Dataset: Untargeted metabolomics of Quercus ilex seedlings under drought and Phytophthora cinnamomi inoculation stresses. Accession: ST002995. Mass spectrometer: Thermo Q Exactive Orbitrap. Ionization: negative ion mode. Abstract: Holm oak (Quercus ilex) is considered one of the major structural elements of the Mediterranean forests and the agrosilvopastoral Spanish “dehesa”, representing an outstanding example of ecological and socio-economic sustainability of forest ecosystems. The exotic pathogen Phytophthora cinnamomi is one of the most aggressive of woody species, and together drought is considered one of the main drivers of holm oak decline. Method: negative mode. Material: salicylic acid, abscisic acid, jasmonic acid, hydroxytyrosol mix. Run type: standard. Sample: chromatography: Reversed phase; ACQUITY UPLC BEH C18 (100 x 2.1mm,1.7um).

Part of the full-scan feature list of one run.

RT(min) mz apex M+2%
5.44 251.0772 8.3e4 -
5.45 225.1131 3.3e5 -
5.45 243.1236 1.9e5 -
5.45 452.8718 1.5e5 -
5.45 116.9249 1.2e5 -
5.45 199.0975 8.5e4 -
5.47 445.8543 1.3e5 -
5.47 166.9242 1.2e5 -
5.47 113.1528 1.2e5 -
5.47 390.8502 1.1e5 -
5.48 96.9601 5.3e5 -
5.48 250.8938 8.5e4 -
5.50 383.1077 5.4e5 -
5.50 113.5561 4.8e5 -
5.50 221.1329 4.5e5 -
5.50 239.1442 4.1e5 -
5.50 543.0794 3.9e5 -
5.50 563.0697 3.4e5 -
5.50 522.0826 2.8e5 -
5.50 490.0560 2.4e5 -
5.50 508.0668 1.7e5 -
5.50 493.0652 1.7e5 -
5.50 283.1034 1.0e5 -
5.51 143.0862 1.1e6 -
5.51 152.9780 8.9e5 -
5.51 533.0804 8.9e5 -
5.51 475.0921 8.2e5 -
5.51 617.0835 7.0e5 -
5.51 403.0928 6.3e5 -
5.51 549.0963 6.2e5 -
5.51 485.0521 3.9e5 -
5.51 601.0683 3.2e5 -
5.51 536.0616 2.4e5 -
5.51 542.0280 2.0e5 -
5.51 753.0584 1.3e5 -
5.51 268.8685 1.0e5 -
5.51 221.0551 7.9e4 -
5.52 91.4607 2.1e5 -
5.52 112.4216 9.3e4 -
5.52 521.9134 9.2e4 -
